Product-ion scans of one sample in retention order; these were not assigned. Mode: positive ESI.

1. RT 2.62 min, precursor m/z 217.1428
97.101 11
99.042 13
105.033 9
107.083 13
113.096 21
121.101 8
125.096 10
128.012 11
131.107 11
135.045 8
139.074 8
155.011 8
155.069 19
159.080 12
159.120 9
163.071 10
173.082 10
174.079 12
181.087 10
185.117 33
195.042 9
217.142 100

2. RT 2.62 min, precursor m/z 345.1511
95.092 1
105.034 17
106.036 4
110.073 1
123.043 2
137.066 1
163.075 30
164.077 3
185.002 1
185.164 14
186.167 3
195.063 2
199.098 2
201.126 2
209.058 1
213.159 9
235.138 2
245.188 3
246.191 2
261.067 2
265.140 2
345.151 100

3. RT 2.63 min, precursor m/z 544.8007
129.100 12
175.119 10
215.135 13
219.108 10
270.140 12
279.084 10
288.161 14
307.155 11
309.167 11
311.144 19
315.135 10
337.109 14
340.148 11
340.710 10
352.159 11
369.174 12
381.220 10
477.199 9
541.268 12
542.288 12
542.774 10
544.799 100

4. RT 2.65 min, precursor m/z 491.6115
141.067 9
199.074 15
211.073 19
212.074 11
219.096 11
225.090 16
230.080 10
237.086 19
241.086 15
249.109 8
267.116 12
267.158 15
279.135 61
280.140 16
297.147 19
298.153 19
315.158 100
316.161 15
437.229 11
450.500 9
451.015 10
473.257 21

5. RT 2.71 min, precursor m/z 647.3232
118.084 9
142.086 22
187.106 71
203.066 9
205.117 13
215.101 41
302.134 12
307.151 10
320.141 22
321.152 13
328.185 42
337.104 21
415.214 12
433.229 35
434.235 13
443.214 49
512.238 12
530.241 41
531.245 9
629.314 31
630.316 11
647.325 100

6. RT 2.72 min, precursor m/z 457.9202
115.050 4
129.103 5
132.100 11
186.123 7
201.127 4
228.133 7
236.175 5
239.089 100
240.091 17
241.096 5
247.130 15
279.174 5
299.208 5
309.267 4
414.221 7
420.243 5
451.953 4
452.250 5
455.187 4
455.351 6
456.189 5
457.920 26

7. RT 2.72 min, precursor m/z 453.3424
110.033 4
114.092 7
115.108 3
120.080 5
140.046 5
155.068 8
171.068 4
181.049 13
209.079 9
209.164 9
227.089 16
228.093 4
237.107 3
239.088 100
240.089 13
256.147 3
261.128 3
322.249 4
377.715 5
435.332 10
436.329 3
453.340 65

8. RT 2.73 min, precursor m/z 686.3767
129.104 17
150.102 9
270.134 9
321.133 11
323.146 19
335.158 13
337.093 10
389.116 12
494.938 10
513.934 10
533.779 9
544.254 9
566.327 10
571.795 9
583.924 10
601.006 11
620.829 10
656.895 10
683.025 10
683.571 9
683.873 9
686.378 100

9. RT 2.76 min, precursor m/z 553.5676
129.104 8
143.117 8
155.113 8
239.086 7
267.148 11
273.130 7
283.145 7
284.157 7
295.093 7
295.144 7
307.150 9
309.145 6
337.103 100
338.107 21
400.164 7
481.317 9
513.449 7
517.114 7
517.302 7
546.235 6
547.890 7
553.567 31

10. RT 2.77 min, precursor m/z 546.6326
118.088 6
129.102 26
169.096 6
187.108 6
205.118 7
244.128 6
253.094 5
267.158 7
307.150 9
337.105 5
342.214 6
343.203 7
352.165 5
385.257 7
418.233 5
480.215 7
484.318 5
531.287 5
533.279 6
543.107 8
543.312 9
546.633 100

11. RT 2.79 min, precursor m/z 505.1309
120.079 3
164.989 3
166.096 3
181.050 16
182.053 6
199.058 3
199.997 3
236.084 3
251.025 3
255.016 3
265.113 4
277.118 3
287.051 4
291.037 4
345.099 4
351.061 3
360.079 3
417.143 4
466.352 3
491.723 3
502.131 5
505.131 100

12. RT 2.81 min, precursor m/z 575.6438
118.089 7
129.100 10
159.112 11
167.068 14
181.050 13
186.125 10
187.107 7
203.070 14
205.117 15
214.115 7
249.109 7
253.093 8
261.109 11
267.122 11
287.053 17
314.106 7
337.105 11
425.085 11
490.946 9
491.273 17
550.308 10
575.642 100

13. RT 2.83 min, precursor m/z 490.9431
110.089 5
129.101 10
132.102 8
143.116 5
177.091 7
221.117 8
237.084 6
240.173 5
247.128 15
265.139 6
267.154 10
297.156 6
311.127 6
313.206 6
343.138 7
345.166 6
425.255 6
466.318 6
470.194 6
482.250 6
487.282 5
490.943 100

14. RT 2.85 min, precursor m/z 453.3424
95.049 3
100.111 4
111.044 3
120.081 4
126.092 3
167.071 4
181.084 3
182.152 6
183.154 4
201.122 4
209.167 4
210.149 3
227.089 7
235.104 4
239.088 23
251.121 3
267.149 4
348.197 4
391.714 3
435.330 8
443.745 4
453.343 100

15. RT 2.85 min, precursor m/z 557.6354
102.056 20
129.100 15
130.048 23
143.116 53
148.060 76
163.072 15
171.113 21
181.047 48
186.118 23
195.106 15
197.077 20
201.120 15
214.109 17
229.120 17
245.079 16
287.153 15
321.706 14
508.618 18
539.177 17
554.278 96
555.285 100
557.636 100

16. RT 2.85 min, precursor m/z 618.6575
118.084 4
129.102 10
159.111 3
187.105 4
189.085 2
199.069 2
203.065 4
205.118 5
217.083 3
253.092 3
272.125 2
298.138 2
307.149 2
325.178 2
337.104 2
343.197 3
352.160 2
365.135 2
413.248 3
480.221 3
481.734 3
618.658 100

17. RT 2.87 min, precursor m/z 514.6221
129.101 12
132.100 8
141.100 7
143.117 31
144.119 8
171.113 25
179.072 4
181.050 9
186.123 12
201.126 6
228.133 8
247.130 10
267.156 47
268.159 30
269.162 6
271.095 11
301.147 6
372.188 5
470.920 6
497.177 5
508.954 5
514.623 100

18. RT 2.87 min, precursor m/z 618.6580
129.101 9
140.143 4
143.117 4
186.124 7
187.109 4
203.068 4
217.091 4
218.073 5
301.183 4
306.137 5
307.151 6
314.177 6
328.235 4
514.621 8
514.957 10
515.299 4
540.274 5
563.326 7
586.812 7
611.305 5
615.337 4
618.657 100

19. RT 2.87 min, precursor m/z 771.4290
143.118 18
167.069 8
171.114 11
213.092 10
240.128 8
245.076 9
247.129 8
285.155 11
299.173 10
300.212 7
312.157 8
353.199 9
358.157 17
408.227 8
498.790 11
534.314 10
646.127 11
646.363 8
686.369 9
705.893 8
769.153 8
771.432 100

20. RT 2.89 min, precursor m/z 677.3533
110.071 7
129.102 10
137.059 8
163.076 10
181.053 6
240.140 6
253.094 8
337.104 61
338.106 10
339.176 7
361.166 7
365.135 60
366.140 15
434.164 7
447.244 6
480.221 14
515.184 15
516.199 10
551.286 6
580.538 6
662.382 7
677.355 100

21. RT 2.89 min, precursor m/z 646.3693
122.079 19
129.103 18
132.101 15
143.118 24
149.058 14
199.070 13
212.093 14
240.134 23
241.142 13
247.129 20
256.160 15
299.211 16
307.152 20
328.206 14
337.105 43
517.500 14
526.334 19
543.308 14
583.350 14
643.373 17
644.393 17
646.370 100

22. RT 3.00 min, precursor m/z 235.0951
111.044 9
113.060 5
115.055 7
115.072 5
117.074 5
119.047 5
129.052 7
145.063 9
147.039 5
155.067 19
156.070 5
173.079 37
174.068 9
180.076 5
190.062 12
199.095 10
203.070 11
205.084 8
217.105 100
218.108 17
219.114 5
235.097 10

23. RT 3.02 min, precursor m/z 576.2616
121.101 3
143.118 2
151.043 2
167.070 3
168.075 3
177.056 2
211.095 3
212.097 4
227.054 3
235.095 2
265.141 2
309.169 2
329.151 2
337.110 3
365.129 3
398.900 2
489.301 2
507.897 2
526.292 2
556.501 2
558.322 2
576.262 100

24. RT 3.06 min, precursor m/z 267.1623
105.069 18
111.080 11
121.064 11
123.083 11
125.057 14
131.084 13
167.105 13
173.058 27
190.059 15
197.118 13
205.084 25
206.088 11
207.136 12
209.117 100
210.119 20
217.087 13
231.136 19
249.109 11
249.147 49
250.154 15
251.157 11
265.142 21

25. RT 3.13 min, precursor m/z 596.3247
118.086 13
129.101 25
159.111 17
177.090 12
205.120 29
265.103 13
267.153 15
279.152 13
283.151 38
284.158 20
307.152 14
337.105 22
349.197 14
351.178 29
365.137 14
409.142 13
550.723 13
557.293 20
563.185 15
593.159 20
594.163 20
596.323 100

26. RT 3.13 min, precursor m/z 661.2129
129.101 21
151.034 23
153.051 12
177.055 16
181.048 100
182.049 14
199.055 12
203.068 14
279.154 11
319.112 19
319.152 16
321.166 12
323.140 12
341.150 14
343.104 31
345.165 14
347.142 12
351.174 13
365.138 12
365.196 14
534.538 13
573.508 11

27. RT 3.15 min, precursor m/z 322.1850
111.044 4
113.059 5
126.100 2
127.071 4
137.059 4
155.068 5
155.105 2
160.077 2
173.079 16
174.085 4
217.108 13
259.171 2
261.130 10
262.141 3
263.076 3
267.093 4
303.127 2
304.293 2
305.160 100
306.164 12
307.165 5
322.183 4

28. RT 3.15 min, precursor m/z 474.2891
103.073 21
130.070 8
133.065 13
137.056 11
147.099 14
149.062 12
173.057 10
177.115 8
181.053 12
185.130 9
204.985 8
209.121 9
233.080 12
297.151 16
321.150 11
339.155 13
357.168 12
427.463 10
429.268 19
469.349 9
472.237 10
474.289 100

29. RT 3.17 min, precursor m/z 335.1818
105.036 9
106.037 24
107.042 8
109.101 9
141.091 9
149.058 42
150.062 48
160.049 8
183.096 8
185.097 9
186.072 8
217.128 9
229.154 12
255.149 8
256.125 8
258.159 8
261.112 9
273.121 8
283.147 8
302.112 8
333.168 10
335.179 100

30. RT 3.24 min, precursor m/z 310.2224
103.074 51
119.114 17
127.114 20
129.090 37
133.085 24
147.101 100
148.096 17
151.038 32
163.114 11
173.091 15
173.120 29
177.108 16
191.142 16
209.118 37
225.150 13
252.157 12
256.115 12
273.181 27
275.196 18
291.196 26
293.197 31
310.220 29

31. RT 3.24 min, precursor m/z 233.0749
105.034 5
111.042 8
113.059 7
125.095 5
127.069 5
130.053 4
137.056 4
151.112 5
155.069 12
173.080 40
173.131 5
181.019 4
189.089 5
192.017 4
199.093 11
200.109 4
211.083 4
213.125 4
217.106 100
218.109 8
229.071 4
233.077 62

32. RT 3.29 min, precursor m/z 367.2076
167.069 6
175.080 6
195.101 6
205.115 6
209.122 7
209.154 5
251.124 29
252.125 12
262.093 5
265.142 7
291.155 9
293.139 7
307.108 5
309.169 20
310.171 8
326.110 6
331.189 5
349.198 5
351.230 7
365.135 95
365.191 22
367.208 100

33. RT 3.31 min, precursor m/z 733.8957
185.159 8
187.108 11
253.095 8
321.128 8
337.195 8
343.206 8
365.132 8
393.185 7
414.257 11
447.736 7
480.219 8
481.230 9
491.264 10
503.792 12
508.815 7
518.284 8
541.279 8
554.331 7
579.291 9
670.777 7
732.374 11
733.891 100

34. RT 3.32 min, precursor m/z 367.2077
123.043 5
136.045 5
146.108 5
183.109 5
225.107 4
233.078 4
234.122 7
241.203 5
251.125 55
269.137 5
270.195 4
291.154 6
293.140 8
309.167 22
314.186 5
314.215 4
321.064 5
331.186 6
349.200 5
365.135 87
365.191 19
367.208 100

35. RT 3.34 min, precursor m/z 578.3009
179.144 11
201.123 37
217.074 14
229.115 15
245.075 10
245.103 14
253.095 11
267.120 14
267.154 16
269.173 11
318.149 11
337.107 24
351.180 15
351.207 14
353.159 12
358.155 13
365.135 36
366.141 33
367.210 10
530.798 15
575.316 11
578.301 100

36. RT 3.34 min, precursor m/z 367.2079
123.093 4
141.098 5
149.130 4
151.098 4
166.168 4
225.110 4
229.068 4
243.100 7
251.124 20
252.130 5
275.083 5
275.149 4
291.163 7
307.151 5
309.168 12
331.185 4
333.176 7
349.197 6
350.240 4
365.134 100
365.193 10
367.208 72

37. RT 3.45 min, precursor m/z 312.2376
90.897 8
103.073 12
105.032 20
117.068 10
123.080 13
131.108 15
137.061 9
137.137 9
149.060 100
149.138 9
153.091 9
167.107 14
170.050 8
175.159 9
195.101 30
240.096 9
267.167 9
275.192 12
277.180 17
279.139 11
297.174 10
312.235 18

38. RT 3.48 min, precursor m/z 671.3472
129.103 18
149.057 8
151.073 9
163.076 16
168.106 7
187.069 14
201.119 7
205.116 13
215.105 8
231.140 8
296.122 8
301.151 8
332.150 8
343.154 18
355.168 9
372.186 8
413.251 8
554.303 7
572.314 7
669.219 8
669.537 7
671.345 100

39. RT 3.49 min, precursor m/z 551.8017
129.104 12
175.071 14
186.126 13
187.110 16
215.103 13
225.110 13
231.066 13
330.172 13
337.103 21
365.133 59
366.132 17
367.212 15
458.227 15
477.250 28
477.752 29
486.255 40
486.755 28
487.254 13
541.852 18
542.797 13
549.267 21
551.804 100

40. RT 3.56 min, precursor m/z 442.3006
103.076 12
121.101 6
129.090 14
133.085 7
147.101 16
161.121 5
173.114 12
191.127 8
192.130 4
217.144 9
221.138 8
223.143 4
235.157 6
279.185 6
341.215 5
367.220 4
409.232 5
425.271 17
426.274 6
439.193 4
440.269 5
442.300 100

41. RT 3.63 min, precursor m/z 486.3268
103.075 14
129.090 10
133.085 2
147.100 17
148.103 3
173.115 6
177.112 5
191.128 5
217.140 5
219.124 2
221.151 3
267.160 3
429.260 3
433.259 2
451.247 2
453.278 2
469.300 8
470.277 3
470.309 3
483.265 3
484.257 3
486.327 100

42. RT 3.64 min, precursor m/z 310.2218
103.074 71
107.048 17
117.089 16
121.099 10
126.103 11
127.076 10
135.085 17
147.100 100
148.104 9
173.135 11
175.146 9
181.081 9
205.084 10
217.120 9
235.168 13
251.099 13
251.164 12
257.187 14
275.202 12
285.131 9
292.228 9
310.222 21

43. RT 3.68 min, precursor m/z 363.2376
105.032 47
106.037 61
112.947 10
113.059 10
123.082 13
126.100 16
133.107 10
143.103 15
153.094 11
163.074 100
164.077 80
165.078 11
167.068 13
170.073 10
171.101 13
192.152 11
193.093 11
201.095 13
243.095 13
343.239 11
345.228 18
347.239 10

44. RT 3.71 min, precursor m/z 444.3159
103.074 11
131.105 19
132.112 10
143.103 7
147.101 22
175.133 25
191.129 7
193.124 7
219.163 7
235.153 7
263.179 7
279.100 7
323.208 7
327.215 9
375.255 8
385.244 7
391.248 8
393.258 8
411.272 10
427.289 41
428.285 9
444.315 100

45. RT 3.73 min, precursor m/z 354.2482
91.052 7
99.044 7
103.075 100
104.076 21
105.945 7
117.088 11
124.081 7
141.088 7
143.103 9
147.099 70
148.104 17
191.125 12
196.058 8
197.089 7
212.135 10
233.153 10
251.122 7
307.122 7
327.119 7
337.222 10
352.217 48
354.249 47

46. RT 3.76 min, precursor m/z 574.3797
111.085 10
115.052 10
122.065 9
126.051 9
129.103 15
131.075 10
147.103 13
153.088 10
155.108 15
177.098 11
179.104 14
345.126 13
346.135 13
365.133 34
397.224 10
398.959 10
415.220 10
421.136 9
473.073 11
525.207 11
558.284 13
574.381 100

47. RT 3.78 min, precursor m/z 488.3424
103.075 8
131.107 12
133.085 5
145.099 4
147.101 14
148.103 4
175.133 8
181.130 3
227.129 4
236.159 4
239.124 4
251.179 5
325.215 4
369.243 4
429.267 4
435.271 7
436.279 4
451.269 3
453.280 6
471.315 17
472.316 5
488.343 100

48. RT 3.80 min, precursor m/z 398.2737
91.052 4
103.076 43
104.077 5
117.089 8
132.111 4
147.101 72
148.105 10
151.108 4
177.108 7
183.102 6
191.127 13
207.109 6
209.115 5
235.152 6
253.165 5
279.182 4
305.167 4
347.232 6
365.197 10
381.248 4
396.163 5
398.272 100

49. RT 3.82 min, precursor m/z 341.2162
105.033 29
106.033 5
125.059 7
125.094 5
127.114 6
132.983 5
133.084 9
135.080 8
136.087 5
145.105 5
157.085 9
157.105 5
163.074 100
191.071 9
202.131 5
221.150 5
255.171 5
291.194 12
309.110 6
309.197 6
339.109 9
339.216 7

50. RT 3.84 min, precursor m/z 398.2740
103.075 74
104.075 18
117.070 11
117.093 15
131.108 11
147.101 66
151.034 11
155.104 17
183.100 11
191.126 10
195.096 16
227.155 10
236.166 11
292.701 10
337.130 13
347.058 10
347.229 13
363.220 15
365.195 21
379.281 12
383.208 16
398.275 100

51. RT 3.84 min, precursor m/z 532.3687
103.075 7
110.978 7
129.071 13
131.108 13
133.086 7
147.097 13
149.132 7
165.091 9
219.157 7
253.177 8
273.144 7
337.101 16
341.139 7
461.327 9
479.336 10
480.340 14
495.296 9
497.222 8
497.350 9
513.299 10
515.336 14
532.369 100

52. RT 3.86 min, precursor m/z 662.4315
129.098 15
131.085 14
132.105 14
149.058 13
173.116 12
219.132 12
229.120 13
321.168 21
335.191 13
347.178 13
349.194 16
351.207 12
365.135 43
396.236 12
478.294 15
514.310 12
623.804 11
639.634 12
646.359 12
658.649 12
659.084 18
662.430 100

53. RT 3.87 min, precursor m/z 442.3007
103.074 27
117.091 3
121.099 3
131.105 3
133.086 4
137.058 3
147.101 33
155.102 2
175.135 5
191.135 4
221.147 3
257.111 3
279.175 3
323.205 3
341.212 3
391.237 4
393.258 4
405.226 3
407.239 3
409.223 4
440.261 3
442.301 100

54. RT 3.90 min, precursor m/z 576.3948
110.073 11
128.066 8
147.079 8
177.091 7
213.049 8
235.098 10
261.109 46
265.079 7
334.163 9
336.178 7
337.103 100
338.108 42
365.136 20
365.198 8
379.251 10
458.472 8
490.365 7
522.338 8
523.246 9
539.277 8
573.573 8
576.394 88

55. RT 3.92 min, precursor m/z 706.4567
91.054 15
131.084 19
142.082 11
149.096 11
163.074 17
167.067 15
192.083 11
246.131 15
273.139 14
289.172 15
360.206 12
365.135 100
366.136 23
366.194 12
367.135 15
367.162 17
387.741 12
391.201 12
432.500 13
458.527 12
623.287 12
692.462 13

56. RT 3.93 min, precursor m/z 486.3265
91.053 5
99.046 4
103.075 6
104.078 5
125.095 4
133.087 6
147.100 17
191.125 5
209.113 3
235.151 3
271.093 6
279.178 3
309.181 4
411.253 3
427.011 3
433.225 3
435.278 4
451.226 3
451.267 7
453.278 3
483.242 3
486.326 100

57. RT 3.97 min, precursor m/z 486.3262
103.072 28
133.082 19
141.091 12
143.108 13
147.099 25
159.076 11
160.988 11
209.127 12
221.045 10
221.134 15
231.076 11
249.149 15
261.107 23
267.154 10
279.157 13
317.224 11
325.140 39
326.141 11
385.242 10
452.270 21
453.287 16
486.327 100

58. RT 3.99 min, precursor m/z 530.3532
103.075 6
104.076 2
133.083 4
147.100 14
148.107 2
191.124 3
198.098 2
227.128 2
261.106 3
290.196 2
291.147 2
293.205 2
306.203 2
327.220 2
455.222 2
493.279 2
495.299 2
496.327 2
497.142 2
516.282 2
527.187 2
530.352 100

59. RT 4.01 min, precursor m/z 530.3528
103.075 9
125.100 2
133.082 2
146.093 2
147.100 13
148.106 5
159.019 2
171.104 3
177.116 2
191.125 3
227.163 2
253.165 2
261.104 2
293.172 2
309.181 2
367.226 2
477.265 2
477.316 3
479.336 3
513.289 2
513.327 3
530.352 100

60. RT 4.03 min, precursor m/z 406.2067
101.054 3
112.047 3
127.077 6
128.062 3
141.098 3
150.103 3
154.025 3
155.068 14
173.076 7
181.084 3
185.119 3
209.118 5
217.113 6
227.132 3
235.086 3
236.081 8
245.139 5
371.231 4
389.181 100
389.284 3
390.182 21
391.180 4

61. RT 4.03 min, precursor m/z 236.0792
105.033 31
111.044 3
117.090 8
123.043 3
141.022 4
145.015 3
163.025 4
163.075 100
203.019 3
214.083 4
217.104 5
218.108 3
219.145 4
236.079 75

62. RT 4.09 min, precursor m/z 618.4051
103.074 9
119.081 5
131.050 3
139.074 3
147.100 13
177.098 3
203.064 3
205.073 3
209.095 3
267.156 4
293.139 4
304.681 3
323.219 3
327.191 3
353.140 3
355.715 3
447.240 3
466.931 3
504.345 3
533.797 3
543.334 4
618.402 100

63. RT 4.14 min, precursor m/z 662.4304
100.054 8
125.095 10
129.103 8
135.080 10
147.100 11
213.156 10
228.193 8
242.192 8
331.242 12
348.185 9
348.823 8
349.201 9
354.198 9
355.232 9
425.257 9
525.438 9
534.629 8
547.652 8
548.150 10
552.081 8
571.661 8
662.431 100

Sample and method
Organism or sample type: Homo sapiens
Mass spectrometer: maXis
Material: skin swab
Data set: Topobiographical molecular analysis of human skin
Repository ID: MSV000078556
